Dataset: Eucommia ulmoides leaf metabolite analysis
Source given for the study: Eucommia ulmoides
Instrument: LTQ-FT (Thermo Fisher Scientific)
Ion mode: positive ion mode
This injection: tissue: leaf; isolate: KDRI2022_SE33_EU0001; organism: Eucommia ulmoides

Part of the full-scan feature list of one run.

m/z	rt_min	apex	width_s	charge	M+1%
378.172	17.66	1.3e4	26	-	-
663.284	17.66	1.2e4	12	1	34
617.127	17.69	2.2e4	17	1	30
364.161	17.69	1.4e4	20	-	-
271.188	17.69	1.3e4	21	-	-
398.113	17.76	4.1e4	6	-	-
709.292	17.76	1.8e4	13	-	-
747.240	17.76	1.5e4	10	-	-
811.403	17.76	1.2e4	19	-	-
309.998	17.79	3.7e4	41	-	-
235.181	17.82	6.7e4	24	-	-
373.140	17.82	5.7e4	48	1	18
308.001	17.82	4.8e4	50	-	-
769.229	17.82	3.9e4	9	-	-
1329.911	17.82	3.5e4	33	-	-
394.604	17.82	2.0e4	14	-	-
956.791	17.82	1.7e4	15	-	-
236.092	17.82	1.6e4	10	-	-
768.686	17.82	1.5e4	12	-	-
376.132	17.87	5.9e4	14	-	-
772.196	17.87	1.7e4	35	1	34
631.284	17.87	1.6e4	22	-	-
771.218	17.91	5.2e4	35	1	24
392.150	17.91	5.0e4	36	-	-
766.238	17.91	1.6e4	33	-	-
766.263	17.91	1.5e4	31	1	41
376.128	17.95	1.2e4	23	-	-
213.076	18.00	6.9e4	13	-	-
325.092	18.00	2.0e4	35	-	-
399.115	18.00	1.5e4	38	-	-
749.344	18.00	1.3e4	18	-	-
392.165	18.00	1.2e4	37	-	-
397.106	18.04	6.5e4	39	-	-
397.116	18.04	5.5e4	37	-	-
213.073	18.04	3.3e4	26	-	-
236.092	18.04	3.0e4	13	-	-
377.042	18.04	2.9e4	53	-	-
213.074	18.04	2.4e4	26	-	-
559.164	18.04	2.1e4	31	-	-
1140.399	18.04	1.9e4	33	1	59
254.102	18.04	1.8e4	26	-	-
569.187	18.04	1.8e4	21	-	-
911.306	18.04	1.7e4	26	-	-
554.208	18.04	1.5e4	26	-	-
393.155	18.04	1.2e4	36	-	-
587.198	18.08	4.8e4	29	1	34
357.118	18.08	4.6e4	31	-	-
1310.939	18.08	2.2e4	13	-	-
1497.493	18.08	2.0e4	21	2	125
750.151	18.08	1.8e4	26	-	-
376.122	18.08	1.7e4	13	-	-
1102.702	18.08	1.3e4	39	-	-
328.009	18.08	1.2e4	10	-	-
373.140	18.21	4.3e4	10	-	-
385.147	18.21	2.6e4	15	-	-
236.092	18.21	1.3e4	12	-	-
771.193	18.26	7.0e4	35	-	-
380.032	18.26	4.9e4	53	-	-
768.211	18.26	2.9e4	10	2	62
394.604	18.26	2.7e4	11	-	-
1329.409	18.26	2.5e4	31	1	85
768.184	18.26	2.4e4	15	-	-
393.148	18.26	2.1e4	37	-	-
769.730	18.26	1.8e4	10	-	-
997.477	18.26	1.7e4	11	-	-
1145.359	18.26	1.6e4	33	-	-
955.224	18.26	1.5e4	10	2	88
1125.313	18.30	2.4e4	12	1	54
352.197	18.30	2.3e4	9	-	-
731.274	18.30	1.8e4	8	-	-
746.200	18.33	2.5e4	24	-	-
1120.359	18.33	2.2e4	14	1	34
357.152	18.33	2.2e4	8	-	-
768.294	18.33	1.9e4	12	-	-
751.155	18.33	1.7e4	24	-	-
711.198	18.33	1.6e4	21	-	-
459.081	18.37	1.7e4	12	-	-
743.238	18.37	1.5e4	10	-	-
315.184	18.37	1.3e4	9	-	-
612.214	18.39	2.5e4	14	-	-
709.223	18.39	2.3e4	10	-	-
248.068	18.39	1.5e4	12	-	-
451.124	18.39	1.4e4	11	-	-
319.134	18.41	6.7e4	13	-	-
235.180	18.41	6.5e4	28	1	18
553.310	18.41	6.0e4	9	1	24
375.129	18.41	4.1e4	6	-	-
380.032	18.41	3.5e4	21	-	-
314.174	18.41	3.3e4	11	-	-
399.126	18.41	2.5e4	17	-	-
314.178	18.41	2.2e4	11	-	-
746.222	18.41	2.1e4	24	-	-
379.039	18.41	1.8e4	15	-	-
297.155	18.41	1.5e4	9	-	-
355.115	18.41	1.3e4	8	-	-
394.171	18.44	4.5e4	15	1	16
615.284	18.44	2.3e4	9	-	-
729.210	18.44	2.1e4	21	-	-
625.276	18.44	1.2e4	18	-	-
455.116	18.51	4.7e4	15	1	22
450.161	18.51	4.4e4	15	1	22
746.251	18.51	2.8e4	29	-	-
751.177	18.51	1.7e4	21	1	49
549.161	18.51	1.5e4	31	1	37
308.001	18.55	3.8e4	7	-	-
751.207	18.55	2.6e4	34	-	-
235.177	18.58	3.0e4	23	-	-
559.163	18.67	1.3e4	12	-	-
379.039	18.71	1.5e4	9	-	-
610.275	18.71	1.2e4	95	-	-
624.214	18.79	2.4e4	23	-	-
589.177	18.79	2.2e4	23	-	-
394.170	18.79	1.7e4	9	-	-
629.169	18.79	1.3e4	13	1	48
577.177	18.83	7.0e4	23	1	20
235.181	18.83	6.8e4	7	-	-
399.126	18.83	5.9e4	9	1	16
345.129	18.83	3.6e4	11	-	-
559.166	18.83	1.8e4	13	-	-
625.184	18.83	1.8e4	25	1	24
779.183	18.83	1.6e4	21	1	34
377.144	18.83	1.6e4	11	-	-
609.294	18.83	1.5e4	42	-	-
757.241	18.83	1.5e4	19	-	-
418.611	18.83	1.4e4	18	2	30
1124.683	18.86	3.6e4	160	-	-
774.253	18.86	2.4e4	23	-	-
774.227	18.86	2.3e4	19	1	28
779.207	18.86	1.9e4	21	-	-
317.069	18.86	1.8e4	23	-	-
625.201	18.86	1.6e4	27	-	-
308.001	18.90	5.0e4	23	1	14
235.177	18.90	4.1e4	42	-	-
609.256	18.90	3.9e4	329	1	46
380.032	18.90	3.8e4	42	1	27
811.420	18.90	3.4e4	160	-	-
376.035	18.90	2.4e4	53	-	-
311.995	18.90	1.4e4	29	-	-
811.921	18.90	1.3e4	18	-	-
454.143	18.94	1.2e4	17	-	-
612.214	18.97	3.4e4	32	1	23
617.169	18.97	2.3e4	28	1	32
235.181	19.00	6.2e4	7	1	18
308.001	19.00	4.3e4	10	-	-
377.144	19.00	3.5e4	15	-	-
794.237	19.00	2.5e4	10	1	35
406.123	19.00	2.5e4	21	1	16
373.140	19.00	2.0e4	15	-	-
777.210	19.00	1.2e4	13	-	-
782.272	19.02	4.7e4	10	1	41
787.228	19.02	4.5e4	12	1	30
765.246	19.02	3.9e4	12	1	35
753.282	19.02	3.8e4	10	1	48
775.263	19.02	3.0e4	10	1	30
411.078	19.02	2.7e4	21	-	-
399.115	19.02	2.6e4	17	1	18
799.192	19.02	2.6e4	17	1	41
770.309	19.02	2.5e4	10	1	37
394.160	19.02	1.7e4	17	1	23
411.085	19.02	1.6e4	12	-	-
590.168	19.02	1.4e4	8	-	-
787.187	19.02	1.3e4	12	1	32
775.249	19.02	1.2e4	5	-	-
469.354	19.02	1.2e4	35	-	-
451.179	19.05	2.2e4	14	-	-
406.130	19.05	1.2e4	19	-	-
554.154	19.11	7.0e4	21	1	26
308.001	19.14	3.9e4	22	-	-
447.184	19.14	1.2e4	11	-	-
470.166	19.18	3.3e4	16	1	26
529.153	19.18	2.3e4	16	1	26
475.121	19.18	2.0e4	14	-	-
507.171	19.18	1.8e4	12	1	33
453.139	19.21	6.0e4	27	1	22
307.081	19.25	6.0e4	29	1	12
377.042	19.25	2.0e4	11	1	11
323.074	19.25	1.4e4	10	-	-
595.121	19.25	1.3e4	17	1	40
271.188	19.29	1.8e4	78	-	-
617.127	19.29	1.7e4	17	-	-
307.075	19.29	1.6e4	19	-	-
517.155	19.39	5.9e4	23	1	36
539.137	19.39	4.4e4	23	1	22
235.181	19.43	6.7e4	49	-	-
534.182	19.43	2.9e4	25	1	29
609.272	19.43	2.6e4	210	-	-
311.995	19.43	1.5e4	50	-	-
377.042	19.47	2.6e4	65	-	-
379.039	19.47	1.6e4	23	1	15
500.213	19.53	3.0e4	16	1	25
757.241	19.53	1.6e4	12	-	-
505.168	19.56	4.1e4	16	1	23
342.176	19.56	3.7e4	22	-	-
591.183	19.56	2.4e4	17	-	-
655.222	19.56	1.6e4	16	1	57
498.176	19.59	2.4e4	28	1	29
267.084	19.62	1.4e4	18	-	-
347.131	19.65	5.6e4	22	-	-
591.226	19.65	1.2e4	15	-	-
573.252	19.68	3.1e4	16	1	17
568.297	19.68	2.4e4	16	1	29
655.185	19.74	2.0e4	13	1	44
650.230	19.74	1.7e4	10	-	-
461.241	19.74	1.6e4	7	-	-
439.158	19.74	1.3e4	19	-	-
1171.273	19.74	1.2e4	19	-	-
617.169	19.77	2.4e4	10	-	-
612.214	19.77	2.1e4	24	-	-
577.177	19.77	1.5e4	28	-	-
271.188	19.80	1.5e4	22	-	-
255.057	19.82	1.3e4	11	-	-
443.213	19.87	6.7e4	10	1	17
460.234	19.87	4.2e4	10	-	-
379.039	19.87	1.6e4	9	-	-
869.261	19.87	1.4e4	9	-	-
466.192	19.87	1.2e4	12	-	-
411.090	19.89	5.9e4	15	1	14
460.225	19.89	5.6e4	10	1	20
899.205	19.89	1.4e4	15	1	63
978.350	19.89	1.2e4	9	-	-
411.078	19.89	1.2e4	19	-	-
406.135	19.92	6.3e4	17	1	17
427.217	19.92	3.0e4	6	-	-
799.192	19.92	2.3e4	17	1	38
794.237	19.92	1.9e4	16	1	35
473.061	19.92	1.8e4	7	-	-
255.058	19.92	1.6e4	12	-	-
777.210	19.92	1.2e4	14	-	-
406.123	19.92	1.2e4	19	-	-
1119.281	19.97	2.4e4	7	1	44
303.142	19.97	1.4e4	10	-	-
1114.325	19.97	1.4e4	12	1	66
427.218	19.99	6.3e4	7	1	21
536.124	19.99	4.2e4	19	1	27
536.153	19.99	2.7e4	16	1	24
536.136	19.99	1.9e4	20	-	-
444.244	20.02	3.2e4	14	-	-
1244.335	20.02	2.2e4	11	1	55
558.126	20.02	2.1e4	18	-	-
623.209	20.02	1.7e4	21	-	-
449.195	20.02	1.4e4	9	-	-
449.200	20.05	5.9e4	13	1	25
427.205	20.05	1.4e4	13	-	-
1130.282	20.05	1.2e4	9	-	-
595.145	20.09	6.9e4	20	1	44
527.138	20.09	3.0e4	21	-	-
522.182	20.09	2.3e4	20	-	-
394.589	20.09	2.0e4	24	2	33
271.188	20.12	1.3e4	21	-	-
356.106	20.12	1.2e4	9	-	-
726.212	20.16	2.0e4	21	-	-
557.185	20.20	4.5e4	12	1	18
552.229	20.20	4.0e4	14	1	19
309.998	20.20	3.7e4	28	-	-
726.190	20.20	3.2e4	22	1	27
731.145	20.20	2.4e4	23	-	-
709.165	20.20	2.3e4	22	1	38
709.186	20.20	2.3e4	25	-	-
1107.319	20.20	1.8e4	10	-	-
1085.277	20.20	1.8e4	14	1	54
731.167	20.20	1.7e4	21	-	-
697.225	20.20	1.6e4	24	1	54
453.138	20.25	1.3e4	14	-	-
625.211	20.33	3.5e4	20	1	22
377.085	20.33	2.4e4	23	-	-
753.223	20.33	1.9e4	12	-	-
355.094	20.33	1.8e4	25	-	-
377.144	20.33	1.7e4	12	-	-
525.218	20.33	1.3e4	11	-	-
657.214	20.33	1.3e4	28	-	-
542.245	20.33	1.2e4	9	-	-
620.255	20.37	2.2e4	22	-	-
547.200	20.37	1.4e4	13	-	-
383.131	20.43	4.5e4	11	-	-
617.169	20.43	2.5e4	12	-	-
810.401	20.43	2.3e4	61	2	99
612.215	20.43	1.5e4	14	-	-
424.182	20.43	1.4e4	10	-	-
308.001	20.49	4.8e4	22	-	-
309.998	20.49	4.7e4	23	1	15
453.139	20.49	4.5e4	12	1	21
271.188	20.49	1.9e4	24	-	-
515.174	20.49	1.5e4	10	-	-
538.213	20.52	5.9e4	12	1	17
543.169	20.52	4.7e4	12	1	25
521.187	20.52	3.7e4	12	-	-
709.186	20.55	5.8e4	25	1	36
728.172	20.57	3.5e4	9	2	71
726.244	20.57	3.4e4	8	1	34
419.130	20.57	2.9e4	21	-	-
427.218	20.57	2.5e4	8	-	-
793.151	20.57	1.4e4	12	-	-
709.165	20.60	6.2e4	25	1	36
415.103	20.60	5.4e4	12	2	46
380.032	20.60	4.1e4	69	1	30
810.373	20.60	2.1e4	159	-	-
311.995	20.60	1.7e4	22	-	-
753.163	20.60	1.5e4	19	-	-
623.209	20.60	1.5e4	14	-	-
726.212	20.62	7.3e4	27	1	38
596.148	20.62	2.1e4	31	-	-
318.155	20.62	2.0e4	8	-	-
271.188	20.62	1.7e4	27	-	-
469.354	20.62	1.6e4	90	-	-
1171.273	20.62	1.6e4	20	1	59
601.211	20.62	1.3e4	16	-	-
323.110	20.62	1.2e4	16	-	-
235.181	20.67	7.4e4	6	1	16
441.112	20.67	3.1e4	24	-	-
610.275	20.73	1.2e4	52	-	-
811.921	20.73	1.2e4	43	-	-
810.874	20.75	1.8e4	214	2	49
718.293	20.78	6.6e4	19	1	29
308.001	20.78	4.7e4	11	-	-
380.032	20.78	3.7e4	17	-	-
723.248	20.78	3.7e4	17	1	40
386.202	20.78	2.4e4	8	-	-
561.252	20.78	2.2e4	9	-	-
556.297	20.78	1.8e4	11	-	-
345.131	20.78	1.8e4	11	-	-
391.158	20.78	1.7e4	9	-	-
236.184	20.78	1.3e4	11	-	-
625.217	20.78	1.3e4	21	-	-
718.257	20.78	1.3e4	16	-	-
311.995	20.78	1.2e4	9	-	-
407.174	20.86	1.3e4	13	-	-
589.177	20.94	3.0e4	21	1	24
470.166	20.94	2.2e4	19	1	32
453.139	20.94	2.1e4	14	-	-
568.144	20.94	1.8e4	14	2	67
475.121	20.94	1.6e4	8	-	-
593.234	20.94	1.3e4	11	-	-
411.122	20.97	4.1e4	12	-	-
624.214	20.97	4.0e4	21	-	-
455.115	20.97	3.4e4	6	-	-
794.309	20.97	2.1e4	8	-	-
408.118	20.97	1.6e4	6	-	-
1118.725	20.97	1.3e4	47	-	-
799.249	20.97	1.3e4	6	-	-
469.354	20.97	1.2e4	28	-	-
794.294	20.97	1.2e4	6	-	-
1017.307	20.97	1.2e4	8	-	-
411.115	20.99	6.0e4	12	1	15
799.265	20.99	3.8e4	8	1	33
406.160	20.99	3.5e4	12	-	-
629.169	20.99	2.7e4	21	-	-
645.300	20.99	1.6e4	7	-	-
379.039	20.99	1.4e4	7	-	-
1123.679	21.02	6.2e4	40	1	64
380.032	21.02	4.8e4	23	-	-
843.255	21.02	1.9e4	10	-	-
473.097	21.02	1.8e4	13	-	-
406.176	21.02	1.5e4	12	-	-
456.119	21.05	2.1e4	9	-	-
415.124	21.11	5.5e4	17	1	31
451.164	21.11	3.8e4	14	-	-
517.087	21.11	2.2e4	14	-	-
722.208	21.11	1.7e4	21	-	-
609.294	21.11	1.6e4	45	-	-
865.262	21.11	1.3e4	10	-	-
450.197	21.11	1.3e4	9	-	-
677.145	21.17	1.2e4	8	-	-
905.258	21.21	7.0e4	16	1	47
883.190	21.21	5.3e4	16	1	39
449.200	21.21	5.1e4	10	-	-
883.159	21.21	4.1e4	18	1	52
444.244	21.21	3.0e4	11	-	-
905.191	21.21	2.1e4	20	1	86
927.239	21.21	2.0e4	9	1	50
379.039	21.21	1.9e4	26	-	-
905.237	21.21	1.7e4	17	1	47
502.108	21.21	1.6e4	20	2	56
441.591	21.21	1.4e4	18	-	-
311.995	21.21	1.2e4	13	-	-
773.215	21.25	5.0e4	16	1	50
386.202	21.25	2.7e4	14	-	-
773.201	21.25	1.4e4	13	1	38
415.102	21.29	1.6e4	16	-	-
436.182	21.29	1.3e4	23	-	-
362.145	21.34	2.2e4	16	-	-
441.137	21.34	2.1e4	18	-	-
485.260	21.34	1.2e4	20	-	-
587.158	21.41	1.4e4	15	-	-
517.155	21.44	5.3e4	19	1	30
450.147	21.44	5.3e4	13	1	21
450.156	21.44	5.0e4	13	-	-
455.102	21.44	4.0e4	13	1	24
887.245	21.44	3.8e4	8	-	-
377.042	21.44	2.5e4	21	1	19
882.289	21.44	2.2e4	10	-	-
1158.353	21.44	1.9e4	11	1	65
277.071	21.44	1.8e4	13	-	-
534.182	21.44	1.8e4	17	-	-
590.139	21.44	1.7e4	18	2	53
971.266	21.44	1.7e4	9	-	-
1213.307	21.44	1.4e4	9	-	-
611.288	21.44	1.4e4	58	-	-
333.152	21.44	1.3e4	13	-	-
311.995	21.44	1.3e4	10	-	-
415.112	21.44	1.2e4	13	-	-
